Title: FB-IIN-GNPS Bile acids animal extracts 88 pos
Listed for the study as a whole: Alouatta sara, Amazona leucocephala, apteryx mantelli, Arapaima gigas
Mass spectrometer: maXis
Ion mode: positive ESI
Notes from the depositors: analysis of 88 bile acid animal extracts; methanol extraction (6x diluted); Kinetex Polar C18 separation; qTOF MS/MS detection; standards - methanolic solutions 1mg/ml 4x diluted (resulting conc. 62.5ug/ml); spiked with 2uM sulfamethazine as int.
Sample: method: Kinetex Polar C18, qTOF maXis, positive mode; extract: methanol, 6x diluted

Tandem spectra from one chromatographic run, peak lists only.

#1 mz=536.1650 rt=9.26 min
416.0370: 4
415.0372: 13
359.0298: 10
345.9757: 6
344.9763: 19
301.0606: 10
300.0627: 23
299.0621: 100
283.0340: 4
282.2794: 6
281.0514: 11
239.0950: 11
225.0431: 8
223.0629: 5
168.0566: 6
167.0552: 37
149.0450: 8

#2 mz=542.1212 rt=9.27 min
542.1210: 100
539.4669: 1
418.0310: 1
417.0377: 1
361.0330: 1
348.9723: 1
347.9782: 2
346.9754: 2
311.3040: 1
304.0657: 1
303.0560: 4
302.0592: 5
301.0604: 8
300.0633: 6
299.0598: 3
287.0078: 1
284.0491: 1
282.0522: 1
281.0520: 1
240.0966: 1
228.0451: 1
227.0393: 1
225.0450: 1
223.0639: 2
170.0537: 1
169.0528: 3
168.0534: 2
167.0535: 2

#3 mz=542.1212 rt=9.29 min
542.1222: 100
539.4467: 3
539.3532: 3
441.2075: 3
421.1138: 3
372.1527: 4
347.9789: 6
346.9724: 4
303.0575: 6
302.0657: 9
301.1395: 3
301.0641: 10
299.0653: 9
297.1619: 4
283.2798: 7
265.1901: 3
264.2657: 10
256.2629: 9
226.0495: 4
188.1355: 4
179.9913: 4
149.0432: 5
139.0787: 4
109.1071: 4
95.0874: 3

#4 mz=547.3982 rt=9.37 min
494.0018: 4
346.1649: 3
323.1493: 16
306.1431: 17
305.1398: 94
265.2762: 4
264.2711: 14
211.0221: 19
194.0167: 11
193.0135: 100

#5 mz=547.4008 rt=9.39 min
545.4179: 5
323.1514: 9
307.1455: 4
306.1387: 12
305.1346: 78
282.2763: 5
265.2688: 11
264.2666: 42
253.2725: 4
252.2685: 11
211.0253: 10
194.0164: 10
193.0128: 100
135.1121: 3
119.0900: 3

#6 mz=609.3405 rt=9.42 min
609.3381: 100
607.4979: 3
327.3454: 4
324.2747: 3
322.0821: 3
313.2774: 5
311.2793: 4
310.3130: 8
309.3323: 3
308.2977: 3
281.9934: 3
280.2676: 3
173.1358: 4
173.0935: 4
97.0670: 4

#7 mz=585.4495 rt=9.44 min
585.4481: 100
583.4886: 41
558.0211: 8
475.9962: 2
475.3128: 2
474.3155: 2
455.9902: 2
333.1612: 3
310.3065: 5
283.2839: 2
265.2445: 2
263.1590: 2
177.1280: 4
125.0693: 2
122.0937: 2

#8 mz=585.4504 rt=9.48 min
585.4538: 100
583.4921: 31
566.5562: 6
559.0381: 5
558.0228: 24
548.5440: 5
529.3920: 5
494.0119: 4
300.2933: 4
297.2941: 5
282.2763: 15
265.2702: 7
125.9906: 4

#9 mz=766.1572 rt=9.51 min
766.1555: 100
373.0957: 8
372.1016: 6
371.1043: 5
361.0278: 6
360.0344: 8
359.0640: 6
359.0265: 6
358.0653: 9
357.0667: 27
356.0717: 14
355.0732: 16
303.0604: 6
303.0191: 6
302.0619: 10
301.0589: 18
300.0587: 13
299.0642: 19
297.0796: 5
287.0067: 6
286.0129: 4
285.0139: 10
227.0396: 10
226.0429: 8
225.0577: 20
224.0658: 12
223.0633: 18
184.0735: 9

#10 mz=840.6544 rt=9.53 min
840.6534: 100
782.5562: 2
682.6360: 2
668.0079: 2
664.6076: 2
552.9937: 2
310.2886: 2
195.0422: 2
184.0744: 4

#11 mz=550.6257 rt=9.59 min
550.6328: 100
548.5518: 8
547.4042: 8
494.0000: 13
471.0815: 6
420.9846: 6
411.9894: 6
383.2580: 6
355.0629: 6
299.0673: 6
295.2728: 7
292.2697: 6
282.2828: 8
278.2789: 8
264.2690: 29
250.2574: 8
234.1409: 8
195.1022: 7
191.1068: 6
139.1103: 6
95.0860: 7

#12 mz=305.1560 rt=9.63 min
305.1581: 100
303.1743: 10
303.1420: 6
283.0349: 6
231.8973: 6

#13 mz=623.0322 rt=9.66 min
623.0325: 100
559.0223: 5
558.0170: 32
541.0086: 12
540.0064: 96
478.9846: 5
477.9896: 37
475.9940: 22
457.9832: 5
455.9868: 19
415.9729: 12
413.9754: 12
395.9682: 4
393.9704: 20
353.9563: 6
351.9591: 9
331.9535: 10
289.9451: 4
287.9484: 4
274.9326: 4

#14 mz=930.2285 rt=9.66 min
930.2241: 100
432.0877: 18
431.0909: 25
430.0906: 23
429.0884: 16
375.0795: 16
374.0862: 17
373.0991: 46
372.1017: 27
371.1014: 36
362.0263: 21
361.0253: 46
360.0288: 39
359.0294: 52
358.0662: 28
357.0676: 94
356.0707: 65
355.0706: 91
302.0602: 13
301.0613: 37
300.0614: 29
299.0628: 57
287.0070: 12
285.0100: 19
225.0568: 19
224.0630: 16
223.0637: 29
167.0556: 19

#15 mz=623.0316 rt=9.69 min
623.0325: 100
558.0163: 33
541.0103: 9
540.0062: 97
478.9795: 5
477.9897: 33
475.9946: 22
457.9825: 5
455.9867: 16
415.9724: 12
413.9757: 13
395.9666: 4
393.9715: 19
373.9607: 4
353.9566: 4
351.9584: 9
331.9557: 11
290.9253: 4
289.9426: 7

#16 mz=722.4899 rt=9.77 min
686.4349: 4
685.4352: 63
665.4645: 4
664.4549: 19
663.4548: 44
609.3958: 5
608.3940: 33
607.3900: 80
553.3349: 5
552.3319: 35
551.3285: 100
497.2774: 4
496.2683: 27
495.2654: 83
440.2042: 4
439.2032: 19

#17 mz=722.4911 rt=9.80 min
686.4379: 4
685.4354: 58
665.4576: 4
664.4568: 17
663.4532: 38
609.4006: 7
608.3936: 31
607.3907: 77
553.3323: 7
552.3314: 33
551.3281: 100
497.2711: 4
496.2693: 29
495.2657: 94
440.2068: 5
439.2026: 15

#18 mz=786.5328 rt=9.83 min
784.6220: 4
784.5603: 5
664.4579: 6
663.4572: 15
608.3958: 10
607.3909: 25
560.5375: 5
552.3275: 8
551.3334: 37
496.2655: 8
495.2654: 24
467.2523: 3
264.2714: 7
184.0718: 31
126.0850: 7
126.0658: 9
125.0801: 33
124.0879: 100
124.0404: 3

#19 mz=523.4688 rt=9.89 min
523.4715: 100
521.3376: 6
505.2953: 5
459.8419: 5
339.0919: 5
209.0919: 5
175.0193: 6
170.1191: 7
166.1306: 5
158.9913: 6
101.0595: 6

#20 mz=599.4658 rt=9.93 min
599.4650: 100
597.3644: 2
366.0803: 2
347.1777: 3
259.0470: 2
254.9626: 2
228.9986: 3
193.0546: 3
158.0142: 2
97.0975: 2

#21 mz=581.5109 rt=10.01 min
581.5138: 100
579.4901: 14
437.2251: 4
311.2917: 5
296.2596: 4
291.9514: 4
282.2772: 8
231.0604: 5

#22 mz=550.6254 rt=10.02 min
550.6255: 100
549.0720: 6
364.9911: 6
298.3458: 6
295.2781: 9
282.2779: 10
256.2164: 6
225.0410: 5
164.1166: 12
149.0607: 8
133.9789: 10
107.0486: 19

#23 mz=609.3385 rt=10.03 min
609.3403: 100
606.4233: 5
418.9884: 5
357.0637: 7
356.0665: 6
355.0692: 20
308.2931: 8
303.0167: 11
300.0655: 9
299.0611: 28
285.1410: 5
285.0108: 5
282.2736: 5
265.2649: 5
251.1170: 7
240.0940: 12
239.0914: 13
177.1272: 8
167.0550: 14
99.0421: 5

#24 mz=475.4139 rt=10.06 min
473.2801: 5
433.2238: 6
363.1755: 14
205.1276: 10
169.1043: 7
167.0706: 7
163.1126: 42
150.0611: 7
149.0587: 45
147.0793: 5
108.0545: 13
107.0482: 100

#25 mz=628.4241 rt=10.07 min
625.5366: 15
605.4056: 27
589.4046: 27
588.4113: 41
587.3782: 16
586.3818: 14
585.3740: 36
575.3782: 16
574.3652: 32
573.3724: 55
572.3715: 100
571.3579: 21
543.3356: 18
532.3230: 16
531.3266: 40
530.3210: 50
529.3163: 21
488.2921: 12
339.1081: 12
327.0926: 12
320.0873: 12
311.0757: 16
293.0352: 14
291.1273: 15
277.0732: 13
269.0815: 14
249.0776: 25
247.0647: 13

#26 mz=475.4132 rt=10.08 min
473.3396: 4
251.0525: 8
205.1223: 7
163.1110: 26
149.0599: 32
140.1109: 4
121.0662: 5
109.1021: 4
108.0527: 8
107.0499: 100

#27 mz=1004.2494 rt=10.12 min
1004.2430: 35
432.0864: 11
431.0881: 25
430.0888: 28
429.0860: 26
375.0831: 14
374.0970: 20
373.0974: 30
372.1023: 15
371.0979: 26
362.0254: 11
361.0271: 33
360.0283: 31
359.0276: 45
358.0676: 17
357.0676: 63
356.0696: 61
355.0699: 100
302.0595: 11
301.0605: 27
300.0606: 28
299.0600: 46
297.0867: 10
285.0107: 19
239.0939: 12
225.0445: 12
223.0643: 18
167.0547: 16

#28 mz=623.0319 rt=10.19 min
623.0328: 100
558.0168: 27
541.0095: 9
540.0065: 95
477.9898: 38
475.9935: 18
457.9852: 7
455.9881: 13
415.9727: 12
413.9773: 14
393.9708: 19
391.9742: 3
352.9453: 4
351.9602: 5
331.9508: 8
329.9599: 4
291.9372: 4
290.9300: 4
289.9413: 4
287.9467: 6

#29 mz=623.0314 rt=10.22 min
623.0316: 100
559.0239: 6
558.0150: 31
541.0061: 12
540.0052: 96
478.9819: 4
477.9868: 49
475.9925: 19
457.9832: 9
455.9890: 19
415.9709: 17
413.9764: 16
395.9693: 5
393.9713: 23
373.9641: 7
371.9686: 5
353.9559: 7
351.9581: 10
333.9465: 4
331.9541: 14
329.9583: 4
291.9370: 4
290.9284: 4
289.9428: 10
274.9299: 4
269.9341: 5
204.9754: 4
125.9938: 5

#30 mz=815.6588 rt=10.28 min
815.6595: 100
661.4554: 5
622.0399: 5
264.2695: 8
184.0746: 7
174.0154: 6
135.9818: 4
133.9771: 10
123.0474: 5
118.0854: 5
